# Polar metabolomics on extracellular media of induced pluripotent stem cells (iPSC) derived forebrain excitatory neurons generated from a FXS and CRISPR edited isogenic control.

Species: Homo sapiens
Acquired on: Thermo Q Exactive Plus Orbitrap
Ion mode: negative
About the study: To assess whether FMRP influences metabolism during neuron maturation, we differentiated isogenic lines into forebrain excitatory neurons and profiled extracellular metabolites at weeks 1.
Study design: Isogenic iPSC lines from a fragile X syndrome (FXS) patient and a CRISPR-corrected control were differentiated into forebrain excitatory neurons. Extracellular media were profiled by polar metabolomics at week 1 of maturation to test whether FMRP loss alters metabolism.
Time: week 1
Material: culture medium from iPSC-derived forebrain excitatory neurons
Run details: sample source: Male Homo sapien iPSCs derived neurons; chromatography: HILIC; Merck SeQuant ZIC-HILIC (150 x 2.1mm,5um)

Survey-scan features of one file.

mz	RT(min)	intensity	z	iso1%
260.094	4.36	3.6e4	-	-
83.032	4.38	3.6e4	-	-
340.204	4.38	3.0e4	-	-
400.112	4.40	1.4e5	1	24
110.975	4.40	1.2e5	-	-
151.070	4.40	5.4e4	-	-
103.998	4.40	5.3e4	-	-
129.045	4.40	4.8e4	-	-
171.030	4.40	4.2e4	-	-
80.010	4.40	4.2e4	-	-
151.014	4.40	3.8e4	-	-
173.065	4.40	3.7e4	-	-
145.059	4.40	3.6e4	-	-
115.058	4.42	4.2e4	-	-
256.120	4.45	4.6e4	-	-
100.984	4.47	8.3e4	-	-
198.088	4.47	6.9e4	-	-
165.018	4.47	4.1e4	-	-
262.067	4.47	3.7e4	-	-
97.003	4.50	1.2e5	-	-
72.992	4.50	6.5e4	-	-
136.039	4.50	5.8e4	-	-
134.894	4.50	4.8e4	-	-
73.016	4.50	4.7e4	-	-
163.070	4.50	4.2e4	-	-
154.025	4.50	3.7e4	-	-
117.020	4.52	2.5e5	-	-
89.013	4.52	2.0e5	-	-
162.030	4.52	1.5e5	-	-
151.062	4.52	1.4e5	-	-
170.046	4.52	1.3e5	-	-
126.030	4.52	7.3e4	-	-
137.054	4.52	7.1e4	-	-
174.041	4.52	7.0e4	-	-
187.098	4.52	6.9e4	-	-
109.003	4.52	5.9e4	-	-
141.030	4.52	5.7e4	-	-
186.067	4.52	5.7e4	-	-
199.098	4.52	5.7e4	-	-
250.085	4.52	5.6e4	-	-
121.003	4.52	5.6e4	-	-
176.065	4.52	5.5e4	-	-
168.041	4.52	5.3e4	-	-
127.014	4.52	5.2e4	-	-
139.061	4.52	4.9e4	-	-
153.066	4.52	4.8e4	-	-
175.025	4.52	4.8e4	-	-
174.030	4.52	4.7e4	-	-
125.071	4.52	4.6e4	-	-
119.048	4.52	4.1e4	-	-
174.086	4.52	4.1e4	-	-
192.077	4.52	4.1e4	-	-
160.087	4.52	4.0e4	-	-
152.082	4.52	3.9e4	-	-
204.052	4.52	3.8e4	-	-
163.014	4.52	3.7e4	-	-
123.038	4.52	3.2e4	-	-
235.083	4.52	3.0e4	-	-
186.041	4.55	5.5e4	-	-
124.039	4.55	5.2e4	-	-
268.096	4.55	4.9e4	-	-
163.050	4.55	3.8e4	-	-
303.081	4.55	3.4e4	-	-
154.946	4.57	5.6e4	-	-
73.028	4.59	1.4e5	-	-
240.085	4.59	5.6e4	-	-
80.010	4.59	3.1e4	-	-
185.154	4.59	3.0e4	-	-
243.081	4.60	9.4e4	-	-
79.956	4.62	5.2e4	-	-
176.093	4.64	4.3e4	-	-
96.976	4.64	3.6e4	-	-
123.901	4.64	3.0e4	-	-
82.953	4.67	2.6e5	-	-
117.020	4.67	2.0e5	-	-
84.950	4.67	9.6e4	-	-
137.054	4.67	5.2e4	-	-
126.055	4.67	4.7e4	-	-
180.041	4.69	6.6e4	-	-
174.030	4.69	5.5e4	-	-
137.071	4.69	5.5e4	-	-
106.043	4.69	5.3e4	-	-
155.045	4.69	5.2e4	-	-
124.014	4.69	5.1e4	-	-
121.003	4.69	5.0e4	-	-
176.065	4.69	4.4e4	-	-
171.030	4.69	4.0e4	-	-
281.100	4.69	3.4e4	-	-
163.070	4.69	3.2e4	-	-
95.979	4.72	5.9e4	-	-
189.089	4.72	5.4e4	-	-
187.098	4.72	5.1e4	-	-
194.905	4.72	4.9e4	-	-
217.084	4.72	4.8e4	-	-
107.060	4.72	4.6e4	-	-
158.081	4.72	4.3e4	-	-
215.105	4.72	4.0e4	-	-
124.059	4.72	3.9e4	-	-
192.041	4.72	3.7e4	-	-
190.036	4.74	1.1e5	-	-
88.039	4.74	8.3e4	-	-
84.044	4.74	5.0e4	-	-
109.003	4.74	4.7e4	-	-
310.029	4.74	4.5e4	-	-
93.028	4.74	3.5e4	-	-
168.077	4.74	3.5e4	-	-
348.107	4.74	3.2e4	-	-
175.098	4.74	3.1e4	-	-
144.102	4.76	6.1e4	-	-
353.116	4.79	6.0e4	-	-
235.073	4.79	5.7e4	-	-
137.939	4.79	4.4e4	-	-
167.107	4.79	3.6e4	-	-
222.062	4.79	3.2e4	-	-
391.126	4.79	9.7e4	-	-
356.159	4.79	3.4e4	-	-
164.057	4.83	1.1e5	-	-
136.990	4.83	6.2e4	-	-
257.079	4.83	5.5e4	-	-
294.179	4.83	4.5e4	-	-
100.998	4.83	4.5e4	-	-
241.072	4.83	3.7e4	-	-
417.102	4.83	3.5e4	-	-
224.027	4.83	3.0e4	-	-
115.029	4.86	1.3e5	-	-
241.084	4.86	1.3e5	-	-
215.093	4.86	1.1e5	-	-
306.058	4.86	1.1e5	-	-
279.039	4.86	9.4e4	-	-
140.071	4.86	8.2e4	-	-
244.084	4.86	7.5e4	-	-
297.153	4.86	7.1e4	1	14
208.062	4.86	6.8e4	-	-
238.085	4.86	6.5e4	-	-
258.100	4.86	6.3e4	-	-
238.073	4.86	6.3e4	-	-
243.088	4.86	6.2e4	-	-
229.109	4.86	6.1e4	-	-
238.002	4.86	6.0e4	-	-
231.088	4.86	5.3e4	-	-
236.093	4.86	5.3e4	-	-
256.084	4.86	5.2e4	-	-
369.131	4.86	5.0e4	-	-
165.018	4.86	5.0e4	-	-
260.115	4.86	4.9e4	-	-
339.145	4.86	4.7e4	-	-
157.086	4.86	4.6e4	-	-
308.127	4.86	4.4e4	-	-
248.115	4.86	4.2e4	-	-
244.103	4.86	3.8e4	-	-
273.111	4.86	3.8e4	-	-
245.104	4.86	3.4e4	-	-
298.107	4.86	3.3e4	-	-
309.135	4.86	3.2e4	-	-
269.080	4.86	3.2e4	-	-
309.122	4.86	3.1e4	-	-
307.107	4.86	3.1e4	-	-
408.142	4.88	2.2e5	1	19
538.194	4.88	1.6e5	-	-
152.001	4.88	1.5e5	-	-
213.078	4.88	1.4e5	-	-
218.068	4.88	1.1e5	-	-
166.017	4.88	8.8e4	-	-
160.070	4.88	6.5e4	-	-
170.081	4.88	6.4e4	-	-
199.098	4.88	6.3e4	-	-
259.095	4.88	5.7e4	-	-
141.020	4.88	5.5e4	-	-
107.049	4.88	5.4e4	-	-
248.054	4.88	4.6e4	-	-
79.956	4.88	4.4e4	-	-
516.200	4.88	4.3e4	-	-
311.114	4.88	4.3e4	-	-
236.105	4.88	3.7e4	-	-
343.073	4.88	3.2e4	-	-
239.093	4.88	3.0e4	-	-
238.128	4.89	1.4e5	-	-
226.073	4.89	1.1e5	-	-
204.064	4.91	2.6e5	-	-
170.996	4.91	2.6e5	-	-
203.093	4.91	1.9e5	-	-
385.071	4.91	1.8e5	-	-
186.092	4.91	1.2e5	-	-
389.121	4.91	1.2e5	-	-
122.071	4.91	1.1e5	-	-
214.109	4.91	1.0e5	-	-
144.081	4.91	9.0e4	-	-
257.116	4.91	8.6e4	-	-
229.072	4.91	7.7e4	-	-
215.057	4.91	7.6e4	-	-
242.068	4.91	6.3e4	-	-
133.991	4.91	6.2e4	-	-
239.068	4.91	6.2e4	-	-
199.081	4.91	5.7e4	-	-
72.992	4.91	5.7e4	-	-
186.066	4.91	5.6e4	-	-
255.088	4.91	5.2e4	-	-
244.120	4.91	5.2e4	-	-
451.134	4.91	5.1e4	-	-
112.014	4.91	5.0e4	-	-
